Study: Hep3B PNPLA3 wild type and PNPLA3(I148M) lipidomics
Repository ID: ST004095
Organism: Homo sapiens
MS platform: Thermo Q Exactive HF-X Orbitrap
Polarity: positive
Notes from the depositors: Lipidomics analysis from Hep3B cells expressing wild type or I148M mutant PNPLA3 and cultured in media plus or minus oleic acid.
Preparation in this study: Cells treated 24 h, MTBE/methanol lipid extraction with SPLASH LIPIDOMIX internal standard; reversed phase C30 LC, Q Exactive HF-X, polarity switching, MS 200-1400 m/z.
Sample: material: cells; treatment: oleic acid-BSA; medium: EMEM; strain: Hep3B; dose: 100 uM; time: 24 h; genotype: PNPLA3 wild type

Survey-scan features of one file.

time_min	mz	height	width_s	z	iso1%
14.28	660.5564	1.0e6	8	-	-
14.28	661.5587	8.3e5	5	-	-
14.28	626.5134	8.2e5	5	-	-
14.28	1152.7969	6.3e5	7	1	92
14.29	826.5720	4.6e6	11	1	52
14.29	1398.1489	2.8e6	7	1	74
14.29	878.5856	1.6e6	7	1	41
14.29	872.5671	6.0e5	11	-	-
14.31	605.5832	4.3e6	5	1	28
14.31	610.5399	3.2e6	7	1	44
14.31	570.5470	1.5e6	6	1	44
14.31	346.3330	1.3e6	4	-	-
14.31	849.6189	1.2e6	11	-	-
14.31	299.2577	1.2e6	6	-	-
14.31	1610.2059	1.0e6	10	1	105
14.31	789.0141	8.8e5	11	-	-
14.31	1424.1611	8.7e5	6	-	-
14.31	1198.0900	8.6e5	5	-	-
14.31	1455.1337	7.3e5	4	1	133
14.32	820.5845	3.1e6	7	1	53
14.32	789.5330	2.0e6	7	-	-
14.32	782.6194	1.7e6	10	-	-
14.32	645.5443	1.1e6	5	-	-
14.32	667.5261	1.0e6	6	-	-
14.32	800.5543	8.7e5	5	-	-
14.32	863.6341	8.5e5	10	-	-
14.32	363.2889	6.4e5	6	-	-
14.32	790.5742	5.8e5	6	-	-
14.34	784.5833	7.8e6	12	1	50
14.34	852.5879	2.3e6	13	1	67
14.34	1551.2108	2.0e6	13	-	-
14.34	579.5343	1.0e6	4	-	-
14.34	844.5809	9.3e5	7	-	-
14.34	668.5289	7.7e5	6	-	-
14.34	203.6595	5.9e5	4	-	-
14.35	662.5714	5.0e6	7	1	40
14.35	756.6349	2.8e6	7	1	55
14.35	598.5399	1.4e6	6	-	-
14.35	738.6222	1.1e6	3	-	-
14.36	814.7200	3.8e6	17	1	51
14.36	1604.2505	3.1e6	10	1	47
14.36	858.6679	1.5e6	16	-	-
14.36	788.7742	1.1e6	7	-	-
14.36	813.1155	9.6e5	8	-	-
14.36	1391.1008	6.6e5	4	-	-
14.38	814.7014	4.5e6	4	1	49
14.38	1586.2095	3.3e6	8	1	113
14.38	814.7458	1.3e6	5	-	-
14.39	833.6509	5.2e6	30	1	55
14.39	794.5670	4.7e6	8	1	50
14.39	821.4714	2.7e6	11	-	-
14.41	1576.2252	5.7e6	22	1	98
14.41	1550.2064	2.7e6	12	-	-
14.41	807.8732	2.5e6	10	1	51
14.41	1544.1615	2.0e6	7	1	105
14.41	1628.2527	2.0e6	10	1	101
14.41	1552.2125	1.2e6	11	-	-
14.41	203.6543	1.2e6	19	-	-
14.41	766.3443	1.1e6	3	-	-
14.41	756.4813	9.9e5	8	-	-
14.41	778.8999	8.9e5	5	-	-
14.41	1583.1721	7.8e5	9	-	-
14.41	203.9054	6.6e5	8	-	-
14.41	200.3645	5.8e5	9	-	-
14.42	1602.2400	5.8e6	15	1	102
14.42	788.5044	1.8e6	5	-	-
14.42	1417.1194	1.5e6	9	1	60
14.42	822.4864	1.2e6	10	-	-
14.42	325.2735	7.0e5	7	-	-
14.44	1560.1936	7.8e6	11	1	94
14.44	1518.1463	4.5e6	7	1	90
14.44	789.5333	2.5e6	7	-	-
14.44	214.4599	2.4e6	12	-	-
14.44	624.5554	2.0e6	7	-	-
14.44	788.2164	1.1e6	8	-	-
14.45	818.5904	3.5e6	19	1	46
14.45	808.6659	2.4e6	7	1	50
14.45	1582.1724	1.3e6	8	-	-
14.47	1508.1601	1.6e6	11	1	106
14.47	788.1969	1.0e6	15	-	-
14.47	1514.1145	1.0e6	4	1	143
14.47	766.6118	8.2e5	16	-	-
14.48	782.1796	4.0e6	12	-	-
14.48	795.1313	3.9e6	12	-	-
14.48	789.7037	3.1e6	27	-	-
14.48	752.5692	2.2e6	6	-	-
14.48	783.1712	2.1e6	11	-	-
14.48	740.6397	1.9e6	6	-	-
14.48	796.1454	1.9e6	11	-	-
14.48	302.7926	1.0e6	21	-	-
14.48	741.6297	9.0e5	11	-	-
14.48	571.4607	7.6e5	270	-	-
14.50	788.7254	2.4e6	23	-	-
14.50	659.5967	1.2e6	10	-	-
14.50	789.0366	1.1e6	8	-	-
14.50	784.5215	9.5e5	8	-	-
14.50	830.5205	8.7e5	4	-	-
14.51	844.6073	2.9e6	26	1	52
14.51	1568.1624	1.8e6	6	1	86
14.51	778.5746	1.6e6	9	1	51
14.51	1556.1596	1.5e6	11	1	90
14.51	790.5351	1.1e6	8	-	-
14.53	788.7751	1.2e6	11	-	-
14.54	788.7004	6.5e6	26	-	-
14.54	1337.8668	5.2e6	7	1	76
14.54	789.6849	3.6e6	14	-	-
14.54	1359.8475	1.9e6	6	1	79
14.54	1610.2084	1.4e6	7	1	110
14.54	816.6760	6.0e5	11	-	-
14.54	1637.2259	5.7e5	6	-	-
14.56	1354.8925	3.1e6	6	1	80
14.56	1598.2027	1.2e6	6	1	69
14.56	837.2367	1.1e6	11	1	59
14.56	853.5882	1.1e6	9	-	-
14.56	681.5811	9.9e5	8	-	-
14.56	807.5920	6.5e5	6	-	-
14.56	872.5662	6.5e5	20	-	-
14.56	660.5995	5.7e5	11	-	-
14.57	1150.7827	7.1e6	7	1	67
14.57	282.2792	6.4e5	5	-	-
14.58	1172.7624	8.8e5	4	-	-
14.58	813.1161	6.9e5	12	-	-
14.58	794.6221	6.2e5	13	-	-
14.60	789.7535	6.1e5	7	-	-
14.62	848.6155	3.3e6	8	1	56
14.62	759.5750	1.3e6	38	-	-
14.62	800.1071	1.0e6	19	-	-
14.62	824.1064	8.8e5	9	-	-
14.62	744.5540	7.4e5	16	-	-
14.62	873.5683	6.3e5	9	-	-
14.63	811.0993	9.0e5	13	-	-
14.63	827.6331	6.2e5	10	-	-
14.65	565.5662	6.3e6	19	1	40
14.65	782.1878	1.8e6	12	-	-
14.65	808.5846	1.5e6	29	1	55
14.65	902.8153	1.4e6	3	-	-
14.65	946.5709	8.6e5	17	-	-
14.65	859.6713	8.0e5	11	-	-
14.65	736.5752	6.1e5	18	-	-
14.65	859.2503	6.1e5	7	1	73
14.66	878.5855	1.6e6	11	1	45
14.67	836.2363	2.2e6	12	-	-
14.67	828.5747	1.0e6	16	-	-
14.67	904.6009	7.3e5	14	-	-
14.67	703.5735	5.9e5	16	-	-
14.69	807.6346	5.6e6	12	1	45
14.69	782.6533	2.0e6	6	1	59
14.69	789.5331	1.5e6	11	-	-
14.69	753.6123	8.8e5	35	-	-
14.69	659.5121	7.7e5	36	-	-
14.69	655.5651	7.5e5	8	-	-
14.69	1584.1912	7.0e5	9	1	105
14.69	894.6193	6.6e5	9	-	-
14.70	662.5717	1.9e6	12	1	52
14.70	804.6332	1.2e6	5	1	60
14.70	890.6619	8.7e5	19	-	-
14.72	227.0702	1.5e6	204	-	-
14.72	1120.7716	8.7e5	5	1	79
14.72	862.6290	8.6e5	29	1	62
14.72	683.5001	7.7e5	12	1	34
14.72	636.5554	5.6e5	10	-	-
14.73	832.6539	2.3e6	22	-	-
14.73	902.8169	1.4e6	8	-	-
14.75	1311.8508	2.6e6	7	1	72
14.75	839.6340	2.1e6	16	-	-
14.75	1328.8773	1.4e6	8	1	74
14.75	1333.8315	1.0e6	8	1	78
14.75	214.4563	7.4e5	12	-	-
14.76	688.5871	5.2e6	7	1	49
14.76	693.5430	2.5e6	7	1	58
14.76	782.5668	2.2e6	34	1	44
14.76	712.5867	1.5e6	5	1	35
14.76	709.5171	1.3e6	6	1	60
14.76	667.5270	9.6e5	13	1	55
14.76	1481.1507	8.2e5	7	1	53
14.76	671.5617	7.7e5	7	1	60
14.76	717.5438	7.5e5	4	-	-
14.76	718.5380	6.2e5	14	-	-
14.79	1251.8301	5.9e5	6	1	71
14.81	988.7300	1.3e6	10	1	69
14.81	716.5526	7.2e5	47	-	-
14.81	734.6053	6.0e5	24	-	-
14.82	788.6614	2.5e6	12	-	-
14.82	562.5557	9.0e5	9	1	51
14.82	1006.8603	8.6e5	32	-	-
14.82	580.5656	7.6e5	10	1	46
14.84	745.6560	3.8e6	24	-	-
14.84	602.5477	7.7e5	9	1	28
14.85	686.5725	4.8e6	5	1	51
14.85	691.5270	3.7e6	5	1	55
14.85	707.4984	1.9e6	6	1	41
14.85	708.5033	1.1e6	8	-	-
14.85	730.6612	8.7e5	28	-	-
14.85	341.3049	8.6e5	7	-	-
14.85	1028.9169	8.3e5	26	-	-
14.85	669.5447	5.9e5	6	1	58
14.87	271.1514	7.8e5	21	-	-
14.88	480.5139	6.4e5	9	-	-
14.91	1175.8134	5.9e5	6	1	76
14.93	1156.7693	4.9e6	7	1	77
